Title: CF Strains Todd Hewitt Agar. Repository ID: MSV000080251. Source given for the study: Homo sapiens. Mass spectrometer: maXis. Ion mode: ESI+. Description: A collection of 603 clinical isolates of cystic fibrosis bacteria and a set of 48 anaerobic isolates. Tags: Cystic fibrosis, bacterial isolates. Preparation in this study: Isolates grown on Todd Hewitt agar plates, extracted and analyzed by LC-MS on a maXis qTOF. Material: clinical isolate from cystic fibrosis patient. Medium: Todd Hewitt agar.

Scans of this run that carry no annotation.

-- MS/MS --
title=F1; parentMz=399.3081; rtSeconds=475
MZ INTENSITY
105.069 11
157.035 7
162.959 12
175.073 11
178.126 12
197.090 10
233.117 9
241.043 10
242.997 10
245.218 5
258.294 10
259.100 13
281.145 7
297.170 9
309.271 8
327.728 11
352.283 9
359.223 8
359.755 10
399.307 100

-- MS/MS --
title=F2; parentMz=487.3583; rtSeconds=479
MZ INTENSITY
132.102 10
139.078 9
191.029 8
209.087 8
227.092 20
233.115 27
241.889 8
245.112 12
246.989 11
263.134 10
269.052 8
287.109 10
299.185 11
341.197 8
351.261 11
355.169 8
369.223 8
371.300 8
376.308 8
397.242 8
415.243 11
487.360 100

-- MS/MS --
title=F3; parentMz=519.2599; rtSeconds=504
MZ INTENSITY
80.945 5
89.009 8
93.935 5
136.052 7
148.076 5
150.028 6
161.048 7
166.085 6
251.038 6
251.272 7
255.785 5
269.114 7
276.158 5
307.106 5
319.066 6
354.420 5
365.193 6
382.204 7
447.222 5
456.315 6
516.368 6
519.260 100

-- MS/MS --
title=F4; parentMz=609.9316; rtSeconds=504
MZ INTENSITY
117.090 100
132.100 28
144.879 38
157.110 28
175.134 23
176.142 26
186.120 27
204.155 25
232.960 38
233.174 51
244.167 38
273.699 37
291.224 28
311.281 27
314.202 24
353.268 86
354.263 24
454.291 25
498.271 23
543.252 25
550.425 32
599.438 24

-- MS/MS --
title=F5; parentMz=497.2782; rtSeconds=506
MZ INTENSITY
131.005 11
136.124 9
158.964 11
175.062 15
185.080 16
193.048 12
218.842 14
251.893 15
267.122 16
290.064 11
307.180 15
308.118 14
315.169 12
381.327 10
389.244 9
438.000 11
441.217 22
442.218 15
492.254 8
494.568 9
495.249 11
497.272 100

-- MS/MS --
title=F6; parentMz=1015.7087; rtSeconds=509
MZ INTENSITY
316.819 9
324.812 9
349.107 11
353.271 16
355.289 11
357.138 9
359.856 9
594.256 13
595.939 10
600.090 13
659.424 9
681.401 9
685.435 100
685.542 26
686.443 59
687.450 23
688.461 12
759.367 9
812.328 9
897.078 11
913.610 9
936.932 9

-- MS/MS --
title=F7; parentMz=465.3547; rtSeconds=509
MZ INTENSITY
85.065 2
113.023 2
170.035 2
186.944 4
225.040 2
230.201 3
239.754 3
268.983 3
281.098 2
311.333 2
312.307 3
328.313 4
350.863 3
353.232 10
358.662 2
365.911 2
368.348 7
374.821 2
400.800 3
433.833 2
445.357 2
465.355 100

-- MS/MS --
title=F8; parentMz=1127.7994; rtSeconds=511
MZ INTENSITY
175.120 2
205.121 2
281.095 3
303.000 3
307.038 3
354.259 2
383.694 3
408.763 3
465.121 3
465.354 100
465.422 4
466.149 3
466.356 47
466.433 3
467.360 14
468.196 3
468.442 2
685.432 4
686.423 2
871.165 3
895.994 2
982.420 2

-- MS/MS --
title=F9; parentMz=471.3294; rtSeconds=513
MZ INTENSITY
82.948 13
92.091 12
102.093 18
109.064 13
127.038 16
137.097 20
158.971 18
239.068 15
251.047 20
289.980 15
296.198 12
311.291 14
353.108 13
363.166 17
368.348 16
369.212 13
419.200 15
439.470 12
468.377 15
468.443 22
469.449 15
471.327 100

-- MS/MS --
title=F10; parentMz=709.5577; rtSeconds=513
MZ INTENSITY
123.121 4
125.027 3
176.074 4
188.938 3
226.854 3
300.834 3
304.070 3
313.269 4
351.269 4
353.265 30
354.267 11
375.179 3
379.179 4
379.281 100
379.838 3
380.284 26
381.288 11
383.255 3
419.206 3
495.262 5
498.289 4
566.525 3

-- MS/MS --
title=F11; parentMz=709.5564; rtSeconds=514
MZ INTENSITY
177.088 5
247.058 4
268.283 5
276.868 4
305.257 4
322.270 4
323.055 4
343.175 4
353.267 30
354.272 11
355.656 6
374.864 5
376.170 6
379.282 100
380.283 25
381.287 8
423.020 4
495.253 4
528.408 4
570.454 4
665.436 4
707.483 4

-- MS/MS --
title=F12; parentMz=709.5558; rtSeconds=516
MZ INTENSITY
117.091 12
130.070 13
145.089 14
164.006 16
168.135 13
208.216 14
217.101 13
268.101 12
284.180 12
313.280 13
353.267 40
354.268 21
368.341 12
379.282 100
380.280 13
388.025 16
409.048 18
409.288 12
425.067 17
492.289 12
537.356 12
563.953 12

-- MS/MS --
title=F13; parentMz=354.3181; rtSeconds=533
MZ INTENSITY
95.033 35
97.045 36
99.061 35
117.074 41
119.900 38
120.962 32
129.047 38
131.092 38
133.105 49
147.120 37
159.069 100
172.075 49
173.082 35
176.068 35
188.998 34
220.026 29
242.155 35
256.174 33
270.188 47
293.174 30
335.187 31
354.323 33

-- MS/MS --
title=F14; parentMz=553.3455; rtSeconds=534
MZ INTENSITY
95.957 15
191.001 15
218.927 17
223.063 100
223.112 16
224.059 38
225.043 28
267.041 18
281.055 25
285.007 32
297.081 21
299.062 48
352.414 17
355.071 90
356.068 57
357.069 19
371.104 64
372.102 34
373.094 18
503.115 20
551.497 24
553.347 64

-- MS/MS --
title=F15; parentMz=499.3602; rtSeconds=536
MZ INTENSITY
123.050 12
175.146 7
187.076 11
206.931 10
232.172 8
239.087 8
239.234 8
297.129 8
308.118 10
330.172 12
347.008 9
350.185 8
355.289 9
403.159 9
427.801 8
440.312 9
445.282 7
462.326 7
488.064 11
496.825 10
497.279 12
499.360 100

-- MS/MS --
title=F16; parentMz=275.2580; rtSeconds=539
MZ INTENSITY
92.089 6
104.053 8
132.050 7
146.064 10
147.067 16
159.119 6
162.064 6
166.085 7
173.077 8
175.064 100
175.096 6
176.067 22
178.072 8
187.095 7
188.069 17
189.076 11
191.084 7
200.113 8
202.084 7
202.103 8
203.091 6
244.136 6

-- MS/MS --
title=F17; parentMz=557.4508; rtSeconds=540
MZ INTENSITY
166.093 5
225.052 5
251.149 5
271.179 5
285.038 5
286.187 5
299.195 7
301.065 5
301.127 5
301.210 100
302.211 24
303.211 9
325.257 6
339.323 5
355.066 8
383.157 5
385.207 6
433.341 5
441.309 5
515.328 7
519.349 5
555.371 5

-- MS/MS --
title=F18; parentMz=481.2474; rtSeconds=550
MZ INTENSITY
95.085 9
108.102 10
118.087 9
162.064 10
176.071 8
180.012 7
191.862 8
194.027 7
213.121 7
220.179 9
249.146 10
275.086 10
291.125 9
308.981 7
326.965 9
387.207 7
421.317 7
425.183 14
453.487 7
478.333 7
479.346 9
481.245 100

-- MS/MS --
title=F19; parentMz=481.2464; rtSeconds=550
MZ INTENSITY
124.042 10
144.845 14
147.967 12
154.979 10
158.971 9
176.992 11
188.073 11
214.010 10
263.127 9
275.073 13
291.081 20
291.108 10
307.138 12
332.916 17
335.212 10
335.237 10
425.182 18
425.304 11
426.189 14
428.944 11
441.347 10
481.247 100

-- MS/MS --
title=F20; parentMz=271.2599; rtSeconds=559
MZ INTENSITY
93.061 12
104.048 18
105.067 11
121.076 14
129.060 11
130.069 14
133.050 11
146.059 14
151.943 10
159.068 25
172.079 23
174.061 11
175.064 100
184.076 15
185.081 10
186.057 21
188.067 34
188.117 10
198.130 10
202.088 10
230.138 9
241.132 11

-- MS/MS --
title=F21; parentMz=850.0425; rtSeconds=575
MZ INTENSITY
142.938 13
197.082 15
222.862 13
284.086 16
288.195 13
324.920 13
371.753 21
383.293 15
387.234 13
447.289 14
467.083 13
489.444 17
538.315 19
545.061 15
551.497 18
572.364 13
572.478 17
685.437 18
806.983 15
807.996 100
809.013 18
809.175 14

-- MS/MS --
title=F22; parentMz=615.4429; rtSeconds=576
MZ INTENSITY
99.041 7
107.075 11
138.133 10
157.082 7
176.066 10
190.043 6
223.156 8
242.842 8
260.169 9
270.946 10
288.192 8
355.068 8
363.088 8
363.251 6
407.959 7
415.279 7
481.412 7
612.503 8
612.735 9
613.468 7
613.675 7
615.442 100

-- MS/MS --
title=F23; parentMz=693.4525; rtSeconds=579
MZ INTENSITY
87.043 4
164.901 4
186.120 4
189.113 10
191.889 4
211.094 6
227.125 7
249.112 6
363.254 4
379.241 4
437.220 13
483.373 6
504.127 4
505.347 11
506.348 10
549.481 4
551.511 5
664.451 4
690.428 4
691.458 11
691.615 4
693.452 100

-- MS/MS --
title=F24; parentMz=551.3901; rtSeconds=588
MZ INTENSITY
117.964 10
182.899 12
211.132 16
245.158 11
268.302 11
291.162 11
343.860 13
363.249 28
364.255 27
372.992 13
381.261 100
382.259 18
382.298 10
382.352 12
383.253 13
391.309 11
413.271 18
415.198 13
502.357 11
509.399 15
528.340 10
551.388 99

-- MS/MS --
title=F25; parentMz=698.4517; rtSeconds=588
MZ INTENSITY
87.043 15
88.050 17
145.085 18
164.010 26
200.120 14
273.179 16
359.197 16
377.258 15
379.253 13
399.281 13
413.261 17
429.281 14
533.321 13
561.485 14
562.490 13
571.456 14
660.353 14
693.745 14
694.630 13
695.987 13
696.627 18
698.449 100

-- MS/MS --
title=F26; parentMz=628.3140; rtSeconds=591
MZ INTENSITY
124.087 5
174.056 4
184.885 5
219.124 6
240.965 5
287.814 4
288.198 4
441.215 12
442.201 8
443.329 4
446.071 5
496.169 4
497.278 100
497.388 9
498.279 22
498.355 4
499.278 7
572.268 5
611.397 4
625.398 9
625.888 4
628.319 13

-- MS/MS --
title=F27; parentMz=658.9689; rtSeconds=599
MZ INTENSITY
78.973 37
103.067 37
116.078 44
145.086 42
174.114 40
177.120 44
206.136 46
206.942 39
209.118 36
229.141 44
233.174 44
255.162 54
310.237 37
314.897 37
408.040 36
429.274 42
458.683 38
514.378 45
549.492 38
551.330 100
590.869 48
607.388 92

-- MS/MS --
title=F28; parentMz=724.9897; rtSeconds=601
MZ INTENSITY
87.044 10
117.090 7
145.092 7
157.117 9
185.053 9
200.124 15
203.126 9
204.138 13
229.138 9
244.167 7
258.162 14
261.167 11
288.181 7
294.977 8
316.196 7
385.370 7
613.626 8
641.935 8
649.411 7
685.430 100
686.439 47
687.443 8

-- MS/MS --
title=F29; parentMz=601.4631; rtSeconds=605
MZ INTENSITY
75.071 9
87.044 10
157.125 11
215.173 11
233.109 9
242.892 13
262.078 9
268.819 13
295.203 9
313.086 13
329.252 10
391.872 10
443.275 9
485.083 10
493.013 9
505.325 12
527.248 11
560.494 10
585.460 9
596.478 11
599.448 14
601.464 100

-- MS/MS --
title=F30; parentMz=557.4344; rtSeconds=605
MZ INTENSITY
89.060 6
91.054 7
100.076 6
107.972 6
124.087 6
133.091 5
153.126 7
160.154 7
162.049 7
163.144 5
178.132 8
209.130 5
283.259 6
371.174 6
389.342 6
445.395 5
457.275 6
515.334 5
536.362 8
550.841 5
555.434 6
557.438 100

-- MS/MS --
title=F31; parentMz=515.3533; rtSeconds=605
MZ INTENSITY
107.970 12
132.104 12
168.918 11
186.987 12
200.862 14
213.165 11
216.171 12
239.124 11
256.269 10
283.286 11
283.852 13
301.807 11
308.799 11
318.789 14
329.252 10
349.119 10
367.232 11
471.300 12
482.399 12
513.409 100
513.513 13
515.349 37

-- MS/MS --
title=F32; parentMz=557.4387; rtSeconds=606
MZ INTENSITY
87.044 4
153.129 4
154.083 5
157.120 4
176.067 5
205.107 4
219.068 4
242.845 4
280.110 4
282.280 4
284.814 4
290.010 4
308.119 4
363.164 4
378.761 5
414.251 5
448.173 4
448.927 5
495.378 5
526.108 4
555.298 4
557.437 100

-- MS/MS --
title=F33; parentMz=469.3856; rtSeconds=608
MZ INTENSITY
162.913 3
184.887 4
211.196 5
256.909 3
262.248 4
272.067 5
281.159 3
296.194 4
306.046 5
311.088 3
350.197 5
352.798 4
373.180 4
429.328 3
430.734 3
433.300 4
449.360 4
449.403 4
462.401 4
466.336 4
466.536 4
469.384 100

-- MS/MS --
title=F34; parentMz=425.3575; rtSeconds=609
MZ INTENSITY
134.021 10
149.046 7
169.124 9
175.025 11
184.883 3
185.882 5
189.047 10
189.165 8
242.282 10
295.196 7
299.226 5
302.111 10
309.166 9
369.220 4
387.332 9
387.399 7
389.236 7
407.145 9
419.691 6
423.237 7
423.327 9
425.361 100

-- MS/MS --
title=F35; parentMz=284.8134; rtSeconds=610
MZ INTENSITY
86.036 13
103.072 18
104.049 18
130.065 15
140.065 13
146.060 38
147.066 26
148.042 14
148.071 13
159.053 13
170.074 13
174.053 13
175.062 80
176.066 17
177.046 13
186.055 100
187.058 19
188.072 50
189.069 14
200.066 17
210.189 13
214.088 13

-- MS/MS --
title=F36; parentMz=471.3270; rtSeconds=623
MZ INTENSITY
134.999 10
143.090 12
174.936 9
176.063 9
185.912 11
250.104 8
258.815 9
268.811 11
271.146 13
297.283 9
351.071 10
357.143 10
358.350 11
394.237 10
425.280 11
427.316 8
429.296 9
431.320 8
432.352 11
446.201 10
469.302 11
471.326 100

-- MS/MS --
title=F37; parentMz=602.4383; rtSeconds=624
MZ INTENSITY
124.082 13
133.086 25
135.006 27
195.108 17
197.076 14
211.132 14
235.080 14
242.842 16
253.878 14
272.172 16
319.144 15
364.169 24
369.334 13
379.187 13
419.228 19
430.243 13
437.202 20
488.300 13
490.316 14
545.377 13
600.417 25
602.438 100

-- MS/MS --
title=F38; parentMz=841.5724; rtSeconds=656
MZ INTENSITY
46.942 53
87.044 100
117.096 43
117.117 40
145.081 44
175.132 42
186.126 66
200.117 41
203.129 41
215.140 44
227.993 45
229.141 54
233.169 66
234.177 46
238.144 43
258.162 45
287.177 39
316.699 45
345.754 42
370.799 49
592.373 45
778.362 40

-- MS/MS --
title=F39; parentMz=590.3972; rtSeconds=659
MZ INTENSITY
157.122 8
182.891 8
215.141 9
226.955 10
228.812 11
231.089 8
244.166 8
247.830 8
251.168 8
253.160 7
291.244 7
302.195 9
341.036 7
389.256 12
409.214 7
474.944 7
487.321 8
554.674 7
587.548 100
588.497 7
588.553 51
590.395 14

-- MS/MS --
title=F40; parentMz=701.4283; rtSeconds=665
MZ INTENSITY
99.083 13
117.090 13
163.149 13
211.023 13
216.923 13
312.039 13
336.984 13
348.217 12
364.992 14
377.961 13
447.937 16
481.238 14
554.070 14
573.664 13
575.031 13
626.387 14
645.363 14
698.464 27
698.953 41
698.998 13
699.101 14
701.432 100

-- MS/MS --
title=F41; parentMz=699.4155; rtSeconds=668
MZ INTENSITY
123.097 7
158.964 7
176.066 6
187.071 7
198.861 7
226.952 14
246.153 7
274.232 6
299.041 6
333.032 6
336.805 6
341.208 6
371.201 6
397.080 6
452.286 6
516.852 6
589.299 17
590.303 10
657.430 7
669.427 6
675.479 7
699.412 100

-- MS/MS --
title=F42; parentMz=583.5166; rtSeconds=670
MZ INTENSITY
133.084 13
176.067 15
215.059 13
263.025 14
281.312 12
282.279 29
283.276 12
284.284 12
299.309 24
303.184 15
313.136 15
332.169 14
372.873 13
408.265 13
445.282 14
449.175 13
505.329 12
545.400 14
572.260 20
581.283 12
581.394 12
583.517 100

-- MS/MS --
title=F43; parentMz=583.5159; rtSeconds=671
MZ INTENSITY
87.044 12
90.984 12
134.999 12
140.955 9
186.905 10
252.872 10
280.259 13
288.992 12
298.336 9
299.305 11
300.314 10
312.194 11
437.123 9
457.318 10
497.836 10
511.470 10
530.861 11
559.356 11
560.376 9
579.640 10
581.364 9
583.518 100

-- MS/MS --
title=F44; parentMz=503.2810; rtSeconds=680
MZ INTENSITY
116.998 20
121.065 16
124.049 13
124.936 20
125.123 17
162.047 16
175.030 13
176.063 17
177.040 15
184.885 14
185.893 13
216.926 21
217.078 13
266.216 13
301.901 13
315.232 15
399.241 24
446.411 13
457.274 26
473.218 13
500.385 13
503.282 100

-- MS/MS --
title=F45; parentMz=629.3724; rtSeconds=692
MZ INTENSITY
90.973 7
101.025 7
184.884 7
226.950 8
243.016 5
287.986 5
316.013 5
317.060 6
343.806 5
355.080 5
371.236 5
423.909 6
453.183 5
455.895 5
497.267 10
513.266 6
558.961 5
563.430 5
585.393 6
626.900 5
627.238 5
629.375 100

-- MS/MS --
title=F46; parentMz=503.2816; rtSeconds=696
MZ INTENSITY
90.980 15
132.985 12
139.071 13
158.961 12
162.072 11
164.009 11
175.049 10
175.952 12
235.043 11
248.993 9
283.266 9
300.886 10
321.086 10
325.902 9
326.136 10
349.119 10
386.191 10
399.241 11
401.811 11
457.277 18
501.335 13
503.279 100

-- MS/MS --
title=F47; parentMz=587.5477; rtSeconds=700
MZ INTENSITY
175.033 13
176.063 27
184.986 16
198.908 15
245.006 14
270.100 12
288.195 12
292.939 10
308.293 12
311.302 11
323.956 12
351.056 10
356.155 16
403.255 12
441.118 14
460.328 12
530.475 10
542.951 15
569.130 10
581.651 15
585.531 12
587.548 100

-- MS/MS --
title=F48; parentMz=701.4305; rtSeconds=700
MZ INTENSITY
90.980 16
111.116 13
117.089 12
127.855 12
164.031 14
175.128 13
176.069 12
226.952 33
226.997 14
243.990 15
281.058 13
346.964 11
529.661 15
588.363 13
600.514 14
631.484 12
696.255 16
698.435 41
698.957 14
699.474 13
699.633 11
701.434 100

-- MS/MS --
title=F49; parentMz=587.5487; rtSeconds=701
MZ INTENSITY
158.967 12
175.044 8
183.973 9
200.949 12
216.923 8
324.902 8
343.231 8
345.159 8
383.216 10
385.170 8
404.286 8
422.922 9
423.000 8
437.198 10
459.329 8
469.380 8
517.367 8
541.993 9
584.666 10
585.407 9
585.519 8
587.543 100

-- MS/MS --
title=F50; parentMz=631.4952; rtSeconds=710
MZ INTENSITY
118.104 16
175.031 16
186.129 14
294.033 14
312.745 16
324.222 14
418.251 14
472.759 14
474.315 100
475.313 45
530.372 97
531.380 40
533.002 14
586.434 28
587.435 14
628.080 16
628.752 14
628.782 25
628.842 20
629.096 47
629.425 26
629.764 21

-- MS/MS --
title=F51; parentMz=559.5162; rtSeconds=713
MZ INTENSITY
80.947 9
90.976 13
122.073 9
158.970 14
176.066 20
190.897 10
211.208 11
222.860 9
222.984 11
315.190 9
319.038 9
326.915 9
336.309 10
394.731 12
399.190 11
439.196 10
489.243 9
499.390 9
515.311 22
515.448 10
551.999 11
559.514 100

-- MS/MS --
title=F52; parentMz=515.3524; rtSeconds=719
MZ INTENSITY
71.991 14
90.981 17
97.108 18
107.964 23
140.963 16
147.941 14
164.032 12
175.037 21
176.065 17
178.073 12
218.930 13
242.276 12
242.855 14
284.824 12
292.161 15
296.899 16
354.844 13
372.984 14
397.793 15
469.313 22
513.346 19
515.357 100

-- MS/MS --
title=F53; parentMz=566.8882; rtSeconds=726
MZ INTENSITY
90.979 22
157.120 20
163.028 24
196.971 18
226.953 100
270.966 19
282.280 17
283.279 17
295.938 20
309.318 22
314.115 21
325.331 19
327.340 18
332.973 18
358.162 18
362.925 23
362.959 18
402.825 23
523.517 18
524.901 20
555.512 19
563.551 22

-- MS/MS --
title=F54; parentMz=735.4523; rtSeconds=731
MZ INTENSITY
80.048 17
125.085 13
131.035 15
175.036 13
176.140 14
177.043 16
218.912 14
226.951 45
246.861 13
288.191 22
294.938 16
311.285 13
358.963 14
362.937 13
430.915 12
453.216 17
508.942 13
513.427 13
597.479 20
615.489 15
698.171 13
735.460 100

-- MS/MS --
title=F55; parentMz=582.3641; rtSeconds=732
MZ INTENSITY
175.040 68
176.061 55
216.918 100
226.947 73
237.191 43
243.019 44
243.943 42
258.163 64
298.017 47
299.320 48
308.950 43
310.044 56
324.995 43
349.241 43
371.243 45
390.842 45
494.467 43
513.054 48
515.019 43
526.975 43
563.453 47
566.534 46

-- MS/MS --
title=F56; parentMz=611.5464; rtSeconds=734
MZ INTENSITY
87.042 16
158.960 14
175.045 18
175.133 11
211.164 12
226.953 30
228.955 12
249.812 11
290.874 12
336.331 11
336.926 20
369.350 14
371.174 12
405.050 11
475.284 11
556.074 11
564.548 11
569.035 15
570.378 14
593.937 11
609.418 16
611.544 100

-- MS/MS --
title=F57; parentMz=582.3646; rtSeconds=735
MZ INTENSITY
93.877 30
106.967 36
135.001 26
158.966 27
175.029 25
176.089 27
179.983 25
206.891 31
216.927 27
226.951 61
233.009 27
243.944 27
283.269 27
314.023 33
334.238 29
344.975 28
382.080 30
447.996 36
514.372 28
521.976 31
579.597 27
582.366 100

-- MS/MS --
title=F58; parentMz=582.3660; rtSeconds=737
MZ INTENSITY
90.975 44
135.011 46
144.081 65
158.962 45
176.062 100
216.926 40
216.958 45
221.994 48
226.945 46
243.941 42
296.007 44
311.014 39
312.042 98
341.359 48
357.707 44
373.196 39
411.139 41
416.063 52
416.923 44
523.372 40
540.417 54
579.550 42

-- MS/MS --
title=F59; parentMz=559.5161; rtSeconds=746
MZ INTENSITY
90.980 13
157.080 13
162.997 18
175.033 16
188.032 13
191.013 15
226.952 30
242.849 13
242.939 13
252.171 13
281.006 18
283.253 17
341.186 15
352.817 17
379.110 21
457.357 14
469.308 15
491.373 21
515.334 13
521.105 18
557.480 14
559.516 100

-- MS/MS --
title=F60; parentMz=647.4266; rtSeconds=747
MZ INTENSITY
117.090 47
118.091 28
157.103 32
159.165 30
162.045 24
175.139 47
186.128 25
215.149 40
226.952 62
229.138 24
233.176 53
243.939 23
273.186 22
273.239 31
273.702 23
302.201 24
330.209 24
342.226 23
373.042 23
496.352 26
580.526 23
647.430 100
